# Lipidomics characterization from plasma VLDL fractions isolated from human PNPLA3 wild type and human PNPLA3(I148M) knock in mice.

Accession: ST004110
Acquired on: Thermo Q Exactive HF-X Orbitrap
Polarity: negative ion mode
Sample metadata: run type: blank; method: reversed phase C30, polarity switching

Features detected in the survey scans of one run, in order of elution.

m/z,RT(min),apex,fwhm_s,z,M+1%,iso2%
300.0815,14.56,8.4e4,10,-,-,-
1075.8865,14.57,2.2e5,10,-,-,-
250.1596,14.57,1.5e5,105,-,-,-
367.1353,14.57,1.1e5,15,-,-,-
209.1541,14.57,1.0e5,20,-,-,-
539.4680,14.57,8.5e4,9,-,-,-
557.5045,14.57,8.2e4,5,-,-,-
498.4432,14.59,8.7e4,26,-,-,-
736.5865,14.60,8.2e4,16,-,-,-
224.8526,14.62,1.4e5,11,-,-,-
280.0900,14.62,9.8e4,14,-,-,-
540.8581,14.63,1.5e5,48,-,-,-
413.0907,14.63,9.7e4,31,-,-,-
357.1531,14.63,9.3e4,6,-,-,-
209.0455,14.63,9.3e4,22,-,-,-
288.9365,14.63,9.3e4,17,-,-,-
514.9217,14.63,8.5e4,5,-,-,-
757.6485,14.63,8.4e4,16,-,-,-
248.7753,14.66,1.3e5,16,-,-,-
401.0881,14.66,1.2e5,39,-,-,-
458.3923,14.66,8.9e4,40,-,-,-
285.9092,14.67,9.9e4,13,-,-,-
303.9140,14.69,1.3e5,8,-,-,-
250.9807,14.69,1.2e5,27,-,-,-
1966.9282,14.69,1.2e5,9,-,-,-
500.9064,14.71,9.7e4,24,-,-,-
660.4704,14.71,9.6e4,25,-,-,-
350.8676,14.72,1.1e5,15,-,-,-
756.9451,14.72,9.5e4,21,-,-,-
758.9418,14.72,8.6e4,10,-,-,-
1065.9940,14.73,1.0e5,27,-,-,-
511.4368,14.73,8.6e4,10,-,-,-
529.4728,14.75,1.3e5,49,-,-,-
793.6300,14.75,1.1e5,26,-,-,-
329.1585,14.76,1.0e5,34,-,-,-
357.1530,14.76,1.0e5,13,-,-,-
525.4518,14.76,8.4e4,8,-,-,-
249.0139,14.81,1.1e5,11,-,-,-
772.9586,14.81,8.4e4,17,-,-,-
362.9415,14.82,1.0e5,16,-,-,-
616.8702,14.84,1.1e5,15,-,-,-
232.9318,14.85,1.7e5,25,-,-,-
222.8783,14.85,1.5e5,6,-,-,-
472.9360,14.87,8.6e4,48,-,-,-
224.8525,14.88,1.4e5,9,-,-,-
624.8602,14.88,1.3e5,45,-,-,-
582.9088,14.88,1.2e5,104,-,-,-
247.7954,14.88,1.2e5,77,-,-,-
208.0725,14.88,1.0e5,36,-,-,-
249.1179,14.90,1.4e5,81,-,-,-
554.5045,14.90,8.5e4,8,-,-,-
317.0968,14.91,8.3e4,9,-,-,-
1767.9532,14.93,1.1e5,64,-,-,-
582.8825,14.93,9.1e4,34,-,-,-
642.8073,14.93,8.8e4,10,-,-,-
743.5453,14.94,9.6e4,10,-,-,-
534.9316,14.94,9.0e4,9,-,-,-
638.8131,14.96,9.2e4,8,-,-,-
610.8425,14.97,1.1e5,47,-,-,-
350.8675,14.99,1.0e5,13,-,-,-
560.8761,15.00,2.5e5,5,-,-,-
742.5401,15.00,1.9e5,11,-,-,-
250.9808,15.00,1.4e5,18,-,-,-
414.1247,15.00,9.2e4,5,-,-,-
501.4414,15.01,8.6e4,15,-,-,-
239.1295,15.03,8.5e4,10,-,-,-
249.1684,15.04,9.4e4,8,-,-,-
355.0864,15.04,9.2e4,11,-,-,-
248.7753,15.07,1.5e5,14,-,-,-
249.1751,15.07,9.0e4,12,-,-,-
301.5245,15.07,9.0e4,14,-,-,-
339.9045,15.09,1.1e5,37,-,-,-
570.5170,15.09,1.0e5,12,-,-,-
399.9599,15.10,8.6e4,16,-,-,-
500.9062,15.12,9.2e4,19,-,-,-
369.1030,15.12,8.9e4,40,-,-,-
1834.9389,15.13,1.4e5,36,-,-,-
288.9366,15.13,9.1e4,38,-,-,-
249.2133,15.15,2.3e5,24,-,-,-
581.5324,15.15,9.9e4,24,-,-,-
287.0989,15.16,1.4e5,20,-,-,-
345.9827,15.16,8.9e4,9,-,-,-
203.0600,15.18,1.5e5,31,-,-,-
249.9639,15.19,2.1e5,36,-,-,-
458.8947,15.19,9.6e4,33,-,-,-
498.7846,15.19,9.6e4,10,-,-,-
1933.9260,15.20,1.4e5,98,-,-,-
510.4975,15.20,1.2e5,30,-,-,-
222.8784,15.20,1.1e5,5,-,-,-
317.0967,15.20,1.1e5,25,-,-,-
295.0361,15.20,1.0e5,74,-,-,-
690.9550,15.22,1.4e5,12,-,-,-
602.8534,15.22,1.2e5,15,-,-,-
371.9016,15.22,8.6e4,14,-,-,-
1305.9513,15.23,9.5e4,12,-,-,-
550.9450,15.25,1.2e5,25,-,-,-
411.3850,15.25,1.0e5,33,-,-,-
579.5728,15.25,9.0e4,15,-,-,-
208.0726,15.25,8.6e4,11,-,-,-
248.7334,15.26,1.4e5,6,-,-,-
249.0090,15.28,2.5e5,5,-,-,-
230.0415,15.28,8.3e4,8,-,-,-
507.2077,15.31,1.2e5,34,-,-,-
920.9524,15.31,1.0e5,7,-,-,-
413.0905,15.31,9.2e4,26,-,-,-
372.1272,15.31,9.1e4,38,-,-,-
249.2190,15.32,1.3e5,6,-,-,-
209.0455,15.32,1.0e5,31,-,-,-
357.1528,15.32,8.3e4,18,-,-,-
471.9432,15.34,1.2e5,6,-,-,-
1534.9584,15.34,9.6e4,8,-,-,-
557.5037,15.34,9.3e4,50,-,-,-
329.1581,15.35,8.5e4,17,-,-,-
793.6299,15.37,9.0e4,33,-,-,-
554.5046,15.39,9.9e4,24,-,-,-
243.0604,15.39,9.0e4,14,-,-,-
358.8994,15.41,1.6e5,14,-,-,-
350.8673,15.41,1.3e5,5,-,-,-
312.9111,15.41,1.1e5,8,-,-,-
602.8532,15.41,9.1e4,5,-,-,-
248.7755,15.45,1.6e5,12,-,-,-
349.8752,15.45,1.6e5,18,-,-,-
401.0881,15.45,1.4e5,26,-,-,-
287.0991,15.45,9.3e4,11,-,-,-
550.8803,15.47,1.5e5,13,-,-,-
249.1746,15.47,1.3e5,9,-,-,-
455.1516,15.47,9.6e4,18,-,-,-
1205.9595,15.47,9.3e4,5,-,-,-
313.0723,15.48,1.1e5,8,-,-,-
1634.9500,15.48,1.1e5,28,-,-,-
500.9066,15.48,9.5e4,6,-,-,-
471.9434,15.48,8.4e4,10,-,-,-
357.1530,15.51,9.6e4,19,-,-,-
743.5952,15.51,9.3e4,43,-,-,-
362.9415,15.51,8.8e4,34,-,-,-
304.9144,15.53,1.5e5,129,-,-,-
484.9548,15.54,1.2e5,46,-,-,-
222.8783,15.56,1.0e5,14,-,-,-
342.0534,15.56,9.4e4,24,-,-,-
573.8909,15.57,8.2e4,5,-,-,-
736.5862,15.58,9.5e4,22,-,-,-
446.9065,15.60,1.9e5,21,-,-,-
644.9610,15.60,1.1e5,57,-,-,-
224.8496,15.61,1.7e5,55,-,-,-
248.8310,15.63,1.2e5,18,-,-,-
485.4492,15.63,1.0e5,8,-,-,-
562.8751,15.63,9.7e4,6,-,-,-
539.4676,15.63,9.5e4,9,-,-,-
690.9561,15.63,9.5e4,7,-,-,-
414.1247,15.63,9.3e4,10,-,-,-
699.4981,15.66,1.6e5,110,-,-,-
552.9427,15.66,1.3e5,25,-,-,-
335.0517,15.66,8.9e4,10,-,-,-
840.9462,15.67,1.3e5,85,-,-,-
500.9066,15.67,1.1e5,15,-,-,-
1007.8979,15.67,8.4e4,25,-,-,-
248.7760,15.73,1.4e5,19,-,-,-
249.0098,15.74,1.8e5,6,-,-,-
1467.9754,15.74,1.4e5,17,-,-,-
232.9319,15.74,1.1e5,37,-,-,-
249.1738,15.76,1.4e5,32,-,-,-
295.0360,15.76,1.3e5,36,-,-,-
440.4194,15.76,1.2e5,168,-,-,-
239.1292,15.76,9.8e4,18,-,-,-
237.0755,15.76,9.5e4,17,-,-,-
249.1164,15.77,1.2e5,25,-,-,-
579.5729,15.77,1.1e5,18,-,-,-
290.1195,15.77,1.1e5,9,-,-,-
238.0077,15.77,9.6e4,25,-,-,-
550.9451,15.79,1.2e5,67,-,-,-
209.0455,15.79,8.9e4,13,-,-,-
248.9374,15.80,1.9e5,5,-,-,-
249.2203,15.80,1.9e5,7,-,-,-
208.0725,15.80,9.6e4,23,-,-,-
513.4804,15.80,9.1e4,43,-,-,-
218.0780,15.80,8.3e4,7,-,-,-
685.5899,15.82,2.4e5,9,1,46,-
753.5779,15.82,1.4e5,10,-,-,-
287.0695,15.82,1.1e5,17,-,-,-
204.9402,15.82,1.0e5,12,-,-,-
472.4075,15.82,9.7e4,22,-,-,-
355.0868,15.82,9.6e4,27,-,-,-
658.8192,15.83,1.0e5,11,-,-,-
582.9091,15.83,9.1e4,34,-,-,-
317.0964,15.83,9.1e4,6,-,-,-
560.8763,15.85,1.8e5,6,-,-,-
301.1151,15.85,1.2e5,6,-,-,-
621.6207,15.85,1.0e5,7,-,-,-
472.9361,15.86,8.9e4,12,-,-,-
598.5482,15.88,1.0e5,9,-,-,-
695.6560,15.88,9.2e4,18,-,-,-
1734.9449,15.89,1.4e5,39,-,-,-
1667.9595,15.89,1.3e5,106,-,-,-
229.0506,15.89,1.1e5,10,-,-,-
1966.9302,15.89,1.1e5,39,-,-,-
540.9236,15.89,9.4e4,7,-,-,-
1767.9535,15.91,1.1e5,13,-,-,-
690.9552,15.91,1.1e5,16,-,-,-
282.9426,15.91,9.5e4,17,-,-,-
249.0232,15.92,1.7e5,45,-,-,-
